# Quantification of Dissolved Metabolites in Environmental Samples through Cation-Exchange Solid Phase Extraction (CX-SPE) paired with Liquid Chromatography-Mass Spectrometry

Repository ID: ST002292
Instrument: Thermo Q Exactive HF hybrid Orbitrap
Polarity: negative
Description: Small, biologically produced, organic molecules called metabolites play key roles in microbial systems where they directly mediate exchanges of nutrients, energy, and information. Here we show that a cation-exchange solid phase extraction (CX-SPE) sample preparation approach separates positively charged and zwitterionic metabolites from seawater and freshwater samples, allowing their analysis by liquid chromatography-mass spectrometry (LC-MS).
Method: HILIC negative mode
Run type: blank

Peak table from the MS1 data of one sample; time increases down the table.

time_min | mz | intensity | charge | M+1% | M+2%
5.42 | 190.999 | 8.9e4 | - | - | -
5.42 | 61.027 | 8.5e4 | - | - | -
5.42 | 216.089 | 8.4e4 | - | - | -
5.44 | 90.009 | 3.6e5 | - | - | -
5.44 | 110.035 | 3.5e5 | - | - | -
5.44 | 124.051 | 3.2e5 | - | - | -
5.44 | 108.019 | 3.1e5 | - | - | -
5.44 | 122.035 | 3.1e5 | - | - | -
5.44 | 186.078 | 2.7e5 | - | - | -
5.44 | 65.997 | 2.7e5 | - | - | -
5.44 | 99.019 | 2.4e5 | - | - | -
5.44 | 111.055 | 2.4e5 | - | - | -
5.44 | 175.062 | 2.4e5 | - | - | -
5.44 | 116.024 | 2.3e5 | - | - | -
5.44 | 138.067 | 2.2e5 | - | - | -
5.44 | 95.024 | 2.1e5 | - | - | -
5.44 | 177.078 | 2.0e5 | - | - | -
5.44 | 149.046 | 1.8e5 | - | - | -
5.44 | 108.056 | 1.8e5 | - | - | -
5.44 | 67.029 | 1.6e5 | - | - | -
5.44 | 104.024 | 1.5e5 | - | - | -
5.44 | 161.046 | 1.4e5 | - | - | -
5.44 | 146.035 | 1.3e5 | - | - | -
5.44 | 190.073 | 1.3e5 | - | - | -
5.44 | 229.018 | 1.3e5 | - | - | -
5.44 | 123.067 | 1.3e5 | - | - | -
5.44 | 160.062 | 1.2e5 | - | - | -
5.44 | 202.073 | 1.2e5 | - | - | -
5.44 | 114.019 | 1.1e5 | - | - | -
5.44 | 161.083 | 1.0e5 | - | - | -
5.44 | 243.900 | 9.4e4 | - | - | -
5.44 | 110.071 | 7.8e4 | - | - | -
5.45 | 304.087 | 2.4e5 | - | - | -
5.45 | 62.032 | 1.7e5 | - | - | -
5.45 | 61.951 | 1.2e5 | - | - | -
5.47 | 161.913 | 3.1e5 | - | - | -
5.47 | 115.920 | 1.8e5 | - | - | -
5.47 | 227.669 | 1.5e5 | - | - | -
5.48 | 183.037 | 3.1e5 | - | - | -
5.48 | 231.944 | 1.2e5 | - | - | -
5.48 | 119.024 | 1.1e5 | - | - | -
5.48 | 337.332 | 8.5e4 | - | - | -
5.50 | 358.055 | 1.5e5 | - | - | -
5.50 | 444.200 | 1.0e5 | - | - | -
5.50 | 101.980 | 9.9e4 | - | - | -
5.50 | 148.970 | 7.0e4 | - | - | -
5.50 | 125.899 | 6.5e4 | - | - | -
5.52 | 515.175 | 2.7e5 | - | - | -
5.52 | 112.998 | 1.2e5 | - | - | -
5.52 | 339.201 | 9.4e4 | - | - | -
5.52 | 394.126 | 9.3e4 | - | - | -
5.52 | 389.065 | 8.5e4 | - | - | -
5.53 | 297.154 | 1.0e5 | - | - | -
5.55 | 227.202 | 2.3e5 | - | - | -
5.55 | 420.171 | 9.4e4 | - | - | -
5.55 | 212.016 | 8.0e4 | - | - | -
5.55 | 61.004 | 7.2e4 | - | - | -
5.56 | 178.081 | 2.5e5 | - | - | -
5.56 | 201.510 | 1.5e5 | - | - | -
5.56 | 212.002 | 1.3e5 | - | - | -
5.56 | 174.495 | 1.2e5 | - | - | -
5.56 | 390.176 | 1.0e5 | - | - | -
5.56 | 473.284 | 7.7e4 | - | - | -
5.56 | 209.999 | 7.1e4 | - | - | -
5.56 | 149.076 | 6.1e4 | - | - | -
5.58 | 260.130 | 5.9e4 | - | - | -
5.58 | 204.017 | 5.6e4 | - | - | -
5.59 | 135.097 | 2.3e5 | - | - | -
5.59 | 313.932 | 1.6e5 | - | - | -
5.59 | 61.017 | 1.6e5 | - | - | -
5.59 | 136.103 | 5.5e4 | - | - | -
5.62 | 79.956 | 2.3e5 | - | - | -
5.62 | 244.029 | 1.4e5 | - | - | -
5.62 | 117.055 | 1.3e5 | - | - | -
5.62 | 133.065 | 6.9e4 | - | - | -
5.62 | 78.973 | 5.9e4 | - | - | -
5.62 | 250.145 | 4.3e4 | - | - | -
5.64 | 173.026 | 5.4e4 | - | - | -
5.64 | 210.989 | 4.2e4 | - | - | -
5.66 | 167.053 | 1.6e5 | - | - | -
5.66 | 108.995 | 4.7e4 | - | - | -
5.67 | 123.067 | 1.5e5 | - | - | -
5.67 | 104.024 | 7.0e4 | - | - | -
5.67 | 94.040 | 4.8e4 | - | - | -
5.67 | 140.046 | 4.2e4 | - | - | -
5.69 | 133.051 | 3.6e5 | - | - | -
5.69 | 136.051 | 3.0e5 | - | - | -
5.69 | 148.051 | 3.0e5 | - | - | -
5.69 | 123.056 | 2.8e5 | - | - | -
5.69 | 110.035 | 2.7e5 | - | - | -
5.69 | 147.067 | 2.5e5 | - | - | -
5.69 | 190.503 | 2.5e5 | - | - | -
5.69 | 122.035 | 2.5e5 | - | - | -
5.69 | 150.067 | 2.4e5 | - | - | -
5.69 | 159.067 | 2.3e5 | - | - | -
5.69 | 107.024 | 2.0e5 | - | - | -
5.69 | 66.009 | 1.7e5 | - | - | -
5.69 | 175.062 | 1.7e5 | - | - | -
5.69 | 177.078 | 1.6e5 | - | - | -
5.69 | 108.056 | 1.6e5 | - | - | -
